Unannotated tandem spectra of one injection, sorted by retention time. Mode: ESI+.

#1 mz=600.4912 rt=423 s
369.3510, 100
415.2554, 12
583.4672, 10
197.1170, 3
243.2163, 3
161.1335, 3
147.1176, 2
583.4904, 2
505.1591, 2

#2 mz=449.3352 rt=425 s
449.3408, 100
59.0634, 60
368.3362, 4
407.3790, 3
350.3510, 2
407.2350, 1

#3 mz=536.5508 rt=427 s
265.2695, 100
264.2683, 50
266.2734, 48
518.5117, 17
283.2833, 12
253.2687, 8
284.2841, 7
282.2826, 6
506.5151, 5
254.2743, 5
252.2696, 3

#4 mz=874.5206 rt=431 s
814.5032, 100
787.6027, 21
367.1913, 7
184.0742, 3
771.4527, 3
786.5832, 3

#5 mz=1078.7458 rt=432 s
1078.7458, 100
1060.7341, 33
1044.7369, 11
184.0735, 9
1042.7286, 2
1032.7092, 1
992.6759, 1
1042.6879, 1

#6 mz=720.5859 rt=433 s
720.5767, 100
579.5329, 84
184.0733, 23

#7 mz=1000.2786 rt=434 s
371.1044, 100
965.2473, 66
965.2245, 42
357.0692, 42
355.0655, 42
431.0839, 32
372.0983, 27
429.0765, 27
373.0947, 24
356.0690, 21
430.0872, 19
942.6129, 17
519.1410, 17
912.6431, 17
505.1130, 17
503.0967, 17
223.0623, 17
282.0506, 16

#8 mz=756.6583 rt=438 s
738.6219, 100
576.5696, 48
264.2689, 23
558.5589, 14
292.3003, 11
615.5605, 8
594.5852, 6
697.4771, 4
363.2796, 3
560.5756, 3
282.2792, 2
546.5610, 2
573.4845, 2
364.2837, 2

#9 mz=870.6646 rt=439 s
812.6118, 100
870.6563, 29
184.0729, 11
685.6178, 2

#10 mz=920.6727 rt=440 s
862.6274, 100
920.6719, 39
860.5668, 29
184.0752, 11
789.6208, 10
762.5804, 4
763.6072, 2

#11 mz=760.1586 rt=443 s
184.0733, 100
758.1446, 2
125.0008, 2

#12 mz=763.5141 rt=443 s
184.0735, 100
185.0757, 38
761.1653, 17
125.0005, 9
184.9624, 4
86.0985, 3
525.3762, 3
524.3671, 2
580.5356, 2

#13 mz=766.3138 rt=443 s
184.0731, 100
185.0772, 41
186.0769, 40
763.5987, 22
651.5289, 21
389.3049, 19
625.5217, 14
762.5922, 11
187.0807, 9
378.2779, 8
749.5063, 8
625.5531, 6
406.3171, 5
764.1523, 5

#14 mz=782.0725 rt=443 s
640.5726, 100
782.0712, 54
641.5732, 9
506.3642, 7
184.0735, 5
639.9374, 4
478.3226, 4
639.5719, 4
579.5376, 2

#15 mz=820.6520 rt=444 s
679.5638, 100
762.5978, 69
184.0736, 10

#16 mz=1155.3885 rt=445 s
762.5988, 100
788.6187, 74
763.5976, 73
784.5791, 66
760.5676, 45
785.5872, 39
786.5645, 31
789.6089, 24
184.0722, 22
764.6077, 18
734.5740, 14
791.6234, 11
588.5137, 7
785.5591, 7
762.5527, 7
726.4912, 6
589.5225, 5
589.5533, 5

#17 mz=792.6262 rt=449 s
792.6229, 100
651.5342, 34
184.0735, 10
186.0778, 5
185.0762, 5
734.5724, 2
187.0808, 1

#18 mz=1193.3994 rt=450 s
810.5939, 100
788.6114, 83
1193.4021, 66
789.6113, 6
751.5221, 6
811.6000, 6
184.0728, 5
627.5253, 3

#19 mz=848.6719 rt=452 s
790.6212, 100
184.0736, 13
789.6185, 13
810.5921, 4
707.5904, 4
663.6162, 4
185.0769, 2

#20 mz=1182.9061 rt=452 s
788.6143, 100
789.6172, 56
184.0730, 7
811.6093, 3

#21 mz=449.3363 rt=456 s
449.3385, 100
59.0637, 63
366.2219, 1

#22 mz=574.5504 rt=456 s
574.5448, 100
262.2535, 25
501.4489, 11
539.4923, 4
280.2605, 4
556.5430, 3
250.2567, 2
500.4485, 1
572.6981, 1
315.2793, 1
300.2580, 1
283.2633, 1
269.2479, 1

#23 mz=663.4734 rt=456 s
607.3896, 100
551.3278, 78
495.2652, 78
439.2028, 24
383.1408, 7
327.0788, 3

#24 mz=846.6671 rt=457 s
788.6143, 100
846.6649, 22
184.0733, 11
661.6125, 3

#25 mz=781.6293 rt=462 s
390.3091, 100
389.3056, 85
640.5739, 54
392.2926, 49
393.2968, 40
513.3165, 9
763.5812, 8
512.3121, 6
639.5717, 4
307.2993, 3
779.0969, 3
294.3147, 3
308.3037, 3
295.3188, 3

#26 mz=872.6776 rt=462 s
814.6287, 100
872.6794, 33
184.0728, 10
789.6188, 4
687.6225, 4

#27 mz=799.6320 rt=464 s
658.5778, 100
788.6124, 38
184.0730, 37
392.2871, 17
391.2829, 16
657.5783, 7
149.0227, 6
627.5350, 5
751.5194, 3
740.4683, 3
740.5197, 3
784.5843, 2
616.5266, 2

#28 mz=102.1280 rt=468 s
102.1295, 100
60.0481, 57
60.0843, 35
58.0676, 3
74.0997, 2
57.0736, 1

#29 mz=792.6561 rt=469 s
651.5350, 100
792.6444, 99
734.5696, 54
184.0729, 13
264.2691, 6
612.6076, 3

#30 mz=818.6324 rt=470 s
760.5839, 100
818.6259, 49
184.0733, 14
633.5878, 5

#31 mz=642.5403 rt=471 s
385.2742, 100
642.5308, 64
625.5160, 8
240.2686, 5
578.5920, 5
311.2410, 2

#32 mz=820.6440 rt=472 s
762.5981, 100
184.0725, 18
679.5731, 2

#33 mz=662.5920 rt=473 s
341.3052, 100
645.5436, 59
627.5316, 30
361.2719, 18
287.2371, 16
313.2742, 15
389.3049, 14
269.2258, 10
203.1775, 7
315.2680, 4
297.2600, 2
185.1319, 2
259.2411, 2

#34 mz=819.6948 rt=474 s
819.6889, 100
761.5801, 33
184.0722, 21
760.6055, 8
636.6176, 3
429.2394, 3
634.5858, 2
759.4910, 1
802.5913, 1
732.5251, 1
612.6133, 1
760.5496, 1
185.0745, 1
817.0818, 1
124.9975, 1

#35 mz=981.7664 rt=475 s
413.2605, 100
981.7592, 90
591.4914, 61
964.7296, 10
921.5707, 6
330.1712, 5
810.5988, 5
184.0791, 3
877.9340, 3
921.6290, 2

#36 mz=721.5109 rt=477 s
721.5040, 100
580.5316, 14
184.0729, 4
59.0635, 3
606.5610, 3
579.5181, 2
313.1454, 1
606.5327, 1
185.0753, 1
579.5538, 1
719.1817, 1
659.4317, 1
605.5468, 1

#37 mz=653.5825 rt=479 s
653.5743, 100
59.0634, 29
576.5670, 7
311.2373, 4
636.5620, 4
576.5964, 3
264.2585, 3
269.2256, 2
577.5602, 2
577.5794, 2
342.3104, 1
312.3049, 1
635.6098, 1
593.3552, 1
88.1143, 1
264.2797, 1
241.1573, 1
237.1521, 1

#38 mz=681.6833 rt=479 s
664.4533, 100
681.6823, 28
608.3904, 25
552.3292, 18
496.2702, 12
88.1138, 10
495.2617, 5
594.5956, 4
576.5690, 4
607.3861, 3
552.3528, 2
551.3102, 2

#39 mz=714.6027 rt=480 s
714.5973, 100
599.4965, 30
697.5914, 12
369.3376, 11
679.5366, 6
313.2719, 6
309.2891, 6
367.3177, 5
599.4619, 4
599.5198, 4
712.3393, 4
697.4646, 3
324.3302, 3
426.3444, 2
313.2984, 2
679.5605, 2
287.2380, 2
88.1210, 2

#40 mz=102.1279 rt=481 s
102.1293, 100
60.0477, 60
60.0845, 39
58.0679, 4
74.0993, 2
57.0729, 2

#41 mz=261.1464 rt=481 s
98.9759, 100
159.0290, 28
141.0012, 26
159.0376, 23
201.0991, 22
141.0409, 21
99.9797, 21
140.0013, 20
160.0391, 12
158.9969, 10
200.0241, 7
160.0676, 7
220.0951, 6
201.0636, 6
201.0230, 5
143.0537, 4
159.9940, 3

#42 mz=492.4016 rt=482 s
102.1289, 100
492.4042, 57
363.1713, 11
475.3021, 9
307.1135, 6
419.2374, 4
100.1145, 3
101.1131, 2
60.0834, 2

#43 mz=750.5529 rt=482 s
750.5500, 100
668.5278, 65
184.0736, 43
88.1123, 22
185.0779, 11
186.0780, 5
603.5317, 4
609.5150, 4
748.2579, 3
690.4025, 3
390.2824, 3
668.5862, 3
390.2725, 2
609.5463, 2
361.2630, 2
387.2822, 2
667.5497, 2
651.5290, 2

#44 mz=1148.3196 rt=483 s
1148.3114, 100
447.1203, 11
446.1202, 11
1113.2789, 10
1113.2979, 10
356.0757, 9
445.1217, 8
430.1015, 7
355.0758, 7
429.0732, 6
1108.3468, 6
281.0447, 4
266.9995, 4
429.0963, 4
371.1043, 3
355.0537, 3
797.6497, 3
343.0135, 3

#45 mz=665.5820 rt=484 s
665.5837, 100
648.5556, 28
342.3082, 24
630.5410, 22
343.3107, 21
602.5869, 19
341.3056, 13
344.3130, 12
620.5884, 8
262.2500, 6
288.2406, 5
270.2285, 4
289.2468, 4
362.2798, 4
363.2759, 3
364.2796, 3
269.2302, 3
287.2339, 2

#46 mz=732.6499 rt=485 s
184.0721, 100
88.1136, 27
591.5605, 18
341.3043, 11
420.3211, 10
313.2682, 8
547.3298, 7
185.0776, 6
392.2868, 6
88.0772, 5
714.5568, 3

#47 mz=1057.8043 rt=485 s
667.5224, 100
1057.7946, 13
413.2624, 5
998.6166, 5

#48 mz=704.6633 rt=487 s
704.6602, 100
59.0631, 11
184.0731, 4
563.5315, 3
313.2726, 3
392.2944, 2
628.5932, 2
262.2511, 2
628.6158, 1
702.4465, 1
294.3069, 1
250.2545, 1
185.0765, 1

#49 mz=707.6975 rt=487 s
707.7038, 100
184.0770, 29
88.1134, 27
630.5331, 19
632.4055, 16
620.6021, 14
566.5467, 13
602.5867, 10
185.0745, 10
317.1995, 9
262.2650, 7
705.4500, 6
59.0620, 5
590.5761, 5
184.1007, 4
620.5750, 3
602.5718, 3
265.2686, 3

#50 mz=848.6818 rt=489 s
790.6292, 100
848.6766, 39
184.0732, 12
761.5845, 5

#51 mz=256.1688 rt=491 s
239.1469, 100
163.0757, 74
256.1705, 52
127.0861, 25
105.0349, 24
214.1568, 21
154.9751, 20
59.0525, 18
89.0622, 14
169.1155, 11
113.9489, 8
88.1163, 8
215.0302, 7
89.1189, 6
133.0830, 6
101.1117, 6
84.0821, 6
155.0809, 6

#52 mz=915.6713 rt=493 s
790.6342, 100
811.6053, 77
810.6148, 54
812.5889, 49
812.6151, 44
184.0748, 44
789.6053, 44
732.5780, 40
812.6415, 33
788.5933, 26
856.6053, 21
856.5764, 18
816.6413, 14
504.3358, 11
857.5826, 11
857.6445, 11
790.6744, 10
788.6219, 10

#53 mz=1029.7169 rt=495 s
1018.7218, 100
1029.7209, 26
981.6328, 11
857.6329, 6
184.0732, 6
1019.7328, 4
857.6594, 3

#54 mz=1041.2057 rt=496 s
857.6378, 100
981.6329, 88
982.6325, 54
858.6364, 42
1041.2057, 21
835.6560, 6
1038.3732, 4

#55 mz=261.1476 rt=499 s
98.9761, 100
159.0315, 36
140.0017, 29
160.0336, 26
99.9801, 25
141.0035, 25
201.0639, 15
141.0408, 14
160.0013, 12
201.1016, 12
220.1054, 8
201.0286, 7
219.0683, 6
159.0032, 6
145.0983, 5
208.1710, 5
200.0572, 5
158.9944, 5

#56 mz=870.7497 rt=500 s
870.7447, 100
794.6855, 12
632.6245, 6
812.6194, 6
785.5880, 4
59.0633, 3
812.6926, 3
614.6163, 2
264.2660, 1
184.0733, 1
810.6005, 1
629.5438, 1
650.6332, 1
811.6039, 1

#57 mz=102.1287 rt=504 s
102.1287, 100
60.0475, 69
60.0840, 35
58.0691, 4
74.0985, 2
57.0735, 1

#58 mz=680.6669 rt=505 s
680.6646, 100
663.4481, 23
59.0630, 14
607.3881, 6
551.3307, 5
604.6008, 4
495.2640, 3
264.2671, 1
622.6072, 1
439.1997, 1
678.4941, 1
586.5889, 1
662.6304, 1

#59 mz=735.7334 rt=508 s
184.0733, 100
735.7355, 78
88.1133, 26
630.6169, 19
185.0766, 16
648.6307, 7
733.2212, 4
264.2686, 3

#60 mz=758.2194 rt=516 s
758.2198, 100
281.0513, 15
503.1078, 13
429.0885, 8
341.0197, 6
415.0370, 5
355.0692, 5
184.0734, 4
221.0854, 3
147.0654, 2
326.9647, 1
207.0330, 1
267.0015, 1
295.1022, 1
755.8127, 1
698.4633, 1
699.4958, 1

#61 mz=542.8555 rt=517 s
367.1943, 100
542.8545, 63
535.3812, 29

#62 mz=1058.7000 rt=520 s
1058.6978, 100
1047.7545, 41
1046.7546, 23
1048.7610, 17
999.6174, 12
184.0728, 3
1010.6604, 3
885.6694, 3
886.6650, 2
1011.6722, 2
1009.6491, 1
875.6223, 1
887.6702, 1
550.3295, 1

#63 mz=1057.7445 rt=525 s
1046.7551, 100
1057.7361, 31
1009.6642, 11
885.6716, 9
1047.7562, 8
184.0726, 5

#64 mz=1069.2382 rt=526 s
885.6718, 100
1009.6650, 88
1010.6648, 46
886.6727, 36
1069.2396, 32
863.6873, 7

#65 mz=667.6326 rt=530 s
667.6341, 100
552.5125, 20
59.0631, 14
312.2970, 6
311.2995, 5
413.2620, 4
632.5266, 3
650.5419, 2
649.6106, 1
397.2857, 1
277.0981, 1
277.1592, 1
277.1712, 1
632.5506, 1
184.0734, 1

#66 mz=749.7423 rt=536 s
184.0730, 100
632.6298, 49
651.5192, 37
686.4389, 31
749.7405, 30
687.4423, 22
386.2756, 21
614.6188, 15
650.6368, 14
385.2665, 14
688.4557, 13
185.0782, 13
608.5106, 12
689.4464, 10
364.2644, 10
630.5388, 9
653.5500, 9
264.2692, 9

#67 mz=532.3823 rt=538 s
515.4128, 100
329.2155, 33
532.3807, 25
143.0152, 24
115.0218, 3
161.0261, 2
459.3939, 2
89.0065, 2
403.2393, 2

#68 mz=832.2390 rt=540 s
832.2387, 100
355.0696, 24
281.0514, 8
221.0841, 4
503.1075, 4
429.0878, 4
415.0369, 3
341.0193, 3
577.1238, 2
266.9980, 1
207.0320, 1
295.1017, 1
815.2170, 1
400.9818, 1
147.0653, 1
489.0551, 1
184.0726, 1
326.9639, 1

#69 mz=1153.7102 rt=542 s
1153.7146, 100
1068.7299, 40
1009.6584, 6
1022.7526, 4
885.6662, 4
1071.7429, 3
1109.7268, 1

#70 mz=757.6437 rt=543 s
757.6439, 100
698.4803, 39
574.4873, 21
552.5073, 13
100.1129, 9
697.4757, 7
146.9827, 5
573.4899, 5
59.0643, 5
184.0728, 5
551.4958, 4
755.2229, 2
367.1725, 2
755.1035, 2
749.0033, 2
670.4240, 2
88.1138, 2
697.5991, 2

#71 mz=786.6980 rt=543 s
786.6965, 100
184.0726, 66
88.1138, 12
727.5233, 6
645.4728, 4
603.5139, 4
699.6004, 3
743.4549, 3

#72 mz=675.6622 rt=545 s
640.6273, 100
360.3522, 20
675.6646, 11
658.6368, 2

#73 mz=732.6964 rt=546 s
732.6922, 100
184.0724, 34
88.1133, 12
547.3316, 2
185.0739, 1

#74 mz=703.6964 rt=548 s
703.6915, 100
184.0718, 19
640.6361, 1
615.4674, 1
701.4346, 1
59.0627, 1
685.6018, 1
685.5653, 1
340.2985, 1
640.5828, 1
335.2131, 1
685.5440, 1

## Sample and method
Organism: Mus musculus
This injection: enos background: +/+; health: diabetic; material: retina; genotype: db/db
Data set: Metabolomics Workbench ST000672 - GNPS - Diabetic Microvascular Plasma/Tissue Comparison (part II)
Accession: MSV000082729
